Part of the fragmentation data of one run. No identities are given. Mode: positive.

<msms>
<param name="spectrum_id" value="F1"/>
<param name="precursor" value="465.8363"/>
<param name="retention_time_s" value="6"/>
<peak_mz>125.1065 171.0175 193.1497 215.0667 281.8018 405.9071 420.1567 421.9305 447.8325 449.1886</peak_mz>
<abundance>28 38 40 27 38 30 39 29 69 100</abundance>
</msms>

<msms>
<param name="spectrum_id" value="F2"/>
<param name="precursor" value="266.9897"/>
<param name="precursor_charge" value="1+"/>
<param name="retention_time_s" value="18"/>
<peak_mz>93.1036 122.9609 147.1499 169.0722 179.1320 203.1244 208.1657 211.1750 231.2932 249.1780</peak_mz>
<abundance>23 26 29 38 19 22 22 26 23 100</abundance>
</msms>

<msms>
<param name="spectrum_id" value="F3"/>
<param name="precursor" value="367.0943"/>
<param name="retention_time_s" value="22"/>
<peak_mz>208.8090 267.1917 277.0974 306.9191 309.0765 309.9224 322.9659 340.1949 349.1927 350.0988</peak_mz>
<abundance>15 12 13 17 100 13 24 47 49 15</abundance>
</msms>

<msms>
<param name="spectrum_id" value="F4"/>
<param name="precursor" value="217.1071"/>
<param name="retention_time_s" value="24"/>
<peak_mz>83.0281 111.0742 128.9991 129.9320 155.0165 156.1775 173.1545 199.1643 200.0670 202.0523</peak_mz>
<abundance>9 17 13 7 72 23 90 100 30 6</abundance>
</msms>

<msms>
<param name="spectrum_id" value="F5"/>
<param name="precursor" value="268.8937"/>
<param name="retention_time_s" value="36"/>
<peak_mz>136.9892 170.8002 181.1359 191.1889 199.1085 223.1266 226.1610 227.1212 233.2617 251.2565</peak_mz>
<abundance>10 16 8 9 8 11 22 12 18 100</abundance>
</msms>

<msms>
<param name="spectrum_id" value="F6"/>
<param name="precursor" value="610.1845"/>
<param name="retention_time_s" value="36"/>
<peak_mz>102.0910 149.0438 221.0858 239.0937 281.0509 285.0102 299.0624 310.0673 355.0699 415.0359</peak_mz>
<abundance>6 8 17 8 13 10 6 7 100 9</abundance>
</msms>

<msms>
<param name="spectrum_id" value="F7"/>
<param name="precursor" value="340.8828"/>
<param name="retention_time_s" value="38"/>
<peak_mz>183.1787 200.9936 208.8449 241.2449 253.0113 275.7097 280.9583 293.1155 323.0246 324.1264</peak_mz>
<abundance>8 11 10 17 9 8 27 19 100 12</abundance>
</msms>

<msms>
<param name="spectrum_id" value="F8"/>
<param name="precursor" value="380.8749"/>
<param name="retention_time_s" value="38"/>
<peak_mz>252.3194 285.0024 294.9914 295.9135 320.8410 323.1170 335.0702 337.0345 354.0052 363.3361</peak_mz>
<abundance>20 34 20 28 29 23 20 23 18 100</abundance>
</msms>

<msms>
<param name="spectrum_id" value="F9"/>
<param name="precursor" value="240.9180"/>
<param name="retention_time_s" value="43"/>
<peak_mz>86.9591 159.0677 181.0708 182.1305 183.0366 195.1812 197.0375 198.9147 205.2363 223.1241</peak_mz>
<abundance>11 14 89 12 16 19 16 42 22 100</abundance>
</msms>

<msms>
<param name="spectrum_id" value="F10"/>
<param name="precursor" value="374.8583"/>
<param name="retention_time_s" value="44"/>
<peak_mz>224.0650 259.0667 270.2939 290.8103 305.3166 314.8237 329.3018 339.2925 348.9653 357.0028</peak_mz>
<abundance>16 18 31 13 23 22 39 22 26 100</abundance>
</msms>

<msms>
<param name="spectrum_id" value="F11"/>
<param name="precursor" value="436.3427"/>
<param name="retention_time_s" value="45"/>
<peak_mz>324.1732 327.0004 354.0112 375.9462 377.0669 391.3661 392.9588 401.4918 418.0845 419.0866</peak_mz>
<abundance>12 6 5 6 10 100 6 7 13 9</abundance>
</msms>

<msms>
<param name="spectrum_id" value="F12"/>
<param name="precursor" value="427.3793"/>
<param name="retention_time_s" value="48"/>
<peak_mz>111.0118 128.9921 184.9626 269.2250 287.1825 315.2476 342.2218 391.0243 409.1208 410.3179</peak_mz>
<abundance>6 20 13 100 17 35 6 6 8 6</abundance>
</msms>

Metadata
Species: Homo sapiens
Acquired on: LTQ Orbitrap Velos
Method: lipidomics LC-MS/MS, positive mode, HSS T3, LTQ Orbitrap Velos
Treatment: mock infection (no virus)
Time: 36 h
Material: primary lung fibroblasts
Data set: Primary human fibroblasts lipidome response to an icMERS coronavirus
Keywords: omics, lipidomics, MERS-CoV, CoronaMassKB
